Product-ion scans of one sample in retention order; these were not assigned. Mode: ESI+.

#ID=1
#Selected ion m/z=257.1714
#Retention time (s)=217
# m/z | Height
76.928 | 7
79.051 | 9
104.991 | 7
123.115 | 9
149.061 | 15
179.107 | 7
181.123 | 7
191.020 | 8
205.062 | 8
208.089 | 9
217.922 | 7
221.114 | 7
225.174 | 8
227.095 | 7
235.065 | 9
238.048 | 13
255.031 | 10
257.169 | 100

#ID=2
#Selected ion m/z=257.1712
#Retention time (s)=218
# m/z | Height
99.981 | 4
136.924 | 4
147.040 | 3
168.965 | 5
169.132 | 5
174.111 | 6
177.053 | 5
187.021 | 4
189.000 | 4
191.972 | 4
197.111 | 8
210.045 | 4
217.124 | 4
222.011 | 4
235.134 | 4
242.197 | 4
244.997 | 6
257.171 | 100

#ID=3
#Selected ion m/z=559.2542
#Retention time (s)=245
# m/z | Height
147.029 | 8
156.103 | 7
162.063 | 7
168.942 | 6
207.070 | 8
229.120 | 9
233.153 | 8
235.103 | 10
241.095 | 8
251.111 | 11
289.166 | 9
311.207 | 8
323.128 | 6
379.017 | 9
429.189 | 9
508.757 | 6
531.216 | 9
559.252 | 100

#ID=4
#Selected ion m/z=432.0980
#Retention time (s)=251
# m/z | Height
207.065 | 19
208.065 | 4
229.047 | 100
230.051 | 12
244.049 | 4
247.057 | 15
253.057 | 4
338.072 | 25
339.076 | 4

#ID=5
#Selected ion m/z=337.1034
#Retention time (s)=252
# m/z | Height
101.056 | 8
123.003 | 9
126.994 | 10
169.040 | 7
173.940 | 9
185.097 | 8
213.016 | 10
219.095 | 12
244.045 | 8
252.039 | 10
259.100 | 8
279.077 | 10
282.059 | 15
291.121 | 8
294.936 | 8
316.968 | 9
324.122 | 9
337.106 | 100

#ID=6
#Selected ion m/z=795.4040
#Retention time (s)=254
# m/z | Height
120.081 | 21
156.124 | 17
200.137 | 27
205.101 | 22
237.125 | 25
266.121 | 12
314.208 | 11
318.176 | 15
404.229 | 13
417.185 | 24
432.222 | 20
486.275 | 12
514.239 | 12
547.155 | 13
652.320 | 13
768.446 | 12
778.370 | 18
795.404 | 100

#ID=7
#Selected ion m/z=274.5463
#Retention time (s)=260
# m/z | Height
117.069 | 12
132.997 | 8
174.023 | 9
175.041 | 11
179.145 | 7
202.025 | 18
216.044 | 12
217.051 | 100
218.049 | 16
239.024 | 9
243.040 | 12
247.017 | 12
248.009 | 9
249.008 | 7
250.012 | 9
254.038 | 35
263.038 | 64
267.014 | 11

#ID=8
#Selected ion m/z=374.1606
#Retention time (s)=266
# m/z | Height
147.043 | 12
217.158 | 16
243.076 | 19
244.097 | 58
245.095 | 12
284.131 | 13
287.110 | 17
290.288 | 13
293.139 | 23
317.112 | 15
318.114 | 25
323.974 | 12
325.119 | 100
333.116 | 31
333.147 | 12
337.221 | 13
366.156 | 14
374.162 | 52

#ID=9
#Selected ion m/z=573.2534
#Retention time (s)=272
# m/z | Height
150.969 | 11
187.028 | 7
244.981 | 5
246.038 | 6
284.069 | 5
286.935 | 5
293.048 | 6
303.075 | 7
333.086 | 4
364.979 | 10
424.003 | 7
434.515 | 11
451.127 | 4
457.192 | 5
473.047 | 6
500.242 | 5
501.218 | 6
573.253 | 100

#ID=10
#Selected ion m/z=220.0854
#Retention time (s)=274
# m/z | Height
98.973 | 6
124.027 | 9
138.046 | 11
142.100 | 12
154.942 | 7
169.085 | 7
170.085 | 24
181.024 | 7
183.033 | 7
187.094 | 9
190.056 | 7
194.063 | 9
197.061 | 7
202.111 | 11
206.067 | 7
213.085 | 18
218.071 | 7
220.086 | 100

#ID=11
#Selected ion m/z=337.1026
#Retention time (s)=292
# m/z | Height
159.078 | 9
171.036 | 15
172.961 | 11
195.024 | 14
207.064 | 12
240.094 | 10
247.077 | 10
253.153 | 10
263.018 | 18
272.887 | 11
285.097 | 11
285.117 | 12
299.120 | 12
309.068 | 15
325.167 | 14
327.052 | 11
329.728 | 19
337.101 | 100

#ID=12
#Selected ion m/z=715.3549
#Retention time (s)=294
# m/z | Height
135.120 | 13
259.078 | 15
259.144 | 14
278.226 | 14
309.077 | 10
331.890 | 13
359.016 | 13
369.135 | 14
389.010 | 10
493.149 | 12
503.114 | 16
561.603 | 11
577.256 | 12
607.939 | 14
615.102 | 11
711.401 | 11
713.341 | 16
715.350 | 100

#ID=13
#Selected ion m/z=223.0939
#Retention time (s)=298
# m/z | Height
155.033 | 21
159.972 | 21
191.004 | 38
194.981 | 19
209.006 | 18
214.995 | 39
215.980 | 20
223.095 | 100

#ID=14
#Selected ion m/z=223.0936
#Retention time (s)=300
# m/z | Height
84.956 | 36
169.036 | 20
194.059 | 42
200.967 | 32
205.091 | 39
207.029 | 28
209.003 | 32
223.095 | 100

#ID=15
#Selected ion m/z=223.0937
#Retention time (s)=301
# m/z | Height
97.994 | 30
137.964 | 26
144.029 | 39
157.086 | 40
191.021 | 26
195.986 | 28
198.990 | 16
207.014 | 26
207.042 | 24
208.036 | 26
211.008 | 21
214.989 | 28
215.033 | 19
223.093 | 100

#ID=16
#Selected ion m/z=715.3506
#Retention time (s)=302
# m/z | Height
147.046 | 6
172.107 | 10
210.105 | 6
254.119 | 6
288.097 | 7
301.081 | 11
331.101 | 7
357.160 | 10
372.152 | 6
392.139 | 7
392.942 | 8
393.151 | 6
497.293 | 6
513.199 | 7
553.300 | 10
556.121 | 7
712.332 | 8
715.350 | 100

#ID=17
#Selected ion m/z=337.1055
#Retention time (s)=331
# m/z | Height
111.118 | 11
147.045 | 15
180.918 | 9
184.136 | 16
185.020 | 12
220.032 | 14
231.056 | 10
238.169 | 11
240.219 | 8
243.922 | 8
269.102 | 15
275.108 | 13
284.061 | 13
289.101 | 19
294.025 | 12
306.856 | 10
309.980 | 13
337.104 | 100

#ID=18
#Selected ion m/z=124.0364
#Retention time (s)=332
# m/z | Height
84.960 | 15
124.037 | 100

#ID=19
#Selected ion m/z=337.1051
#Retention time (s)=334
# m/z | Height
117.089 | 8
177.036 | 4
207.123 | 8
210.940 | 9
225.068 | 7
229.042 | 7
255.173 | 9
284.974 | 5
296.125 | 5
315.924 | 6
317.159 | 7
323.144 | 7
337.104 | 100

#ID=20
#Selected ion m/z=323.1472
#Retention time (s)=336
# m/z | Height
81.029 | 7
99.997 | 7
103.076 | 9
134.104 | 7
156.979 | 7
159.009 | 6
207.136 | 8
208.966 | 8
213.003 | 7
216.858 | 9
231.100 | 12
242.890 | 6
249.024 | 7
259.016 | 10
261.910 | 6
314.104 | 9
321.171 | 7
323.144 | 100

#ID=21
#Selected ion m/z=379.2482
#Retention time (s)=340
# m/z | Height
121.060 | 9
144.085 | 6
213.083 | 7
233.915 | 12
264.024 | 8
291.093 | 14
306.991 | 10
319.187 | 9
324.222 | 12
340.176 | 10
362.265 | 6
364.982 | 6
377.306 | 11
379.247 | 100

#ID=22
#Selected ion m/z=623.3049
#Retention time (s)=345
# m/z | Height
174.944 | 10
213.930 | 6
232.923 | 6
233.072 | 9
245.939 | 13
246.909 | 8
291.042 | 6
302.963 | 5
323.102 | 9
323.146 | 100
324.147 | 17
326.164 | 8
331.938 | 7
383.032 | 8
396.842 | 6
465.008 | 6
489.026 | 7
542.014 | 8

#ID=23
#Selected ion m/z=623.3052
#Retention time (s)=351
# m/z | Height
323.145 | 100
324.148 | 19
325.149 | 3
621.420 | 10

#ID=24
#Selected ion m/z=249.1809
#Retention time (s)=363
# m/z | Height
101.062 | 6
107.081 | 6
130.930 | 6
148.046 | 6
167.113 | 6
174.052 | 9
176.123 | 7
177.054 | 7
193.136 | 10
199.032 | 6
201.011 | 8
204.105 | 6
216.991 | 6
228.103 | 7
241.144 | 7
246.088 | 9
247.076 | 7
249.183 | 100

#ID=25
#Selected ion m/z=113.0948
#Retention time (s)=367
# m/z | Height
90.950 | 10
95.086 | 49
113.095 | 100

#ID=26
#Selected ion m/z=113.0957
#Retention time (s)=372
# m/z | Height
89.952 | 7
90.943 | 3
95.085 | 21
113.094 | 100

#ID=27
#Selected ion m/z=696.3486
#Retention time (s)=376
# m/z | Height
95.084 | 14
163.060 | 26
163.150 | 30
228.053 | 18
261.218 | 68
262.229 | 14
277.138 | 50
335.265 | 23
347.109 | 14
353.268 | 87
354.270 | 20
358.167 | 83
358.675 | 18
359.670 | 15
497.324 | 16
537.305 | 76
538.309 | 14
696.349 | 100

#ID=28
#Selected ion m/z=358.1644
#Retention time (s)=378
# m/z | Height
81.029 | 6
81.068 | 5
143.155 | 8
156.036 | 11
187.022 | 5
215.023 | 7
228.074 | 5
237.026 | 6
237.064 | 5
240.130 | 6
267.062 | 5
311.065 | 16
314.866 | 5
321.210 | 5
323.137 | 7
330.129 | 7
335.073 | 6
358.166 | 100

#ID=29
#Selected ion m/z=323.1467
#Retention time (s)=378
# m/z | Height
210.496 | 10
283.578 | 10
321.136 | 6
321.176 | 10
323.145 | 100

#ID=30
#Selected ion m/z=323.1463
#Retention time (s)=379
# m/z | Height
131.069 | 8
143.051 | 9
153.022 | 7
181.008 | 12
218.052 | 5
297.936 | 6
323.147 | 100

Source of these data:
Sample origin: Citrus medica
Instrument: maXis 4G
Study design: Leaf metabolomics of Valencia orange and Citron plants in relation to huanglongbing (HLB, citrus greening) infection. Healthy, symptomatic and asymptomatic infected leaves are compared in ethanol extracts.
Material: leaf
Extract: ethanol
Strain: Citron
Study: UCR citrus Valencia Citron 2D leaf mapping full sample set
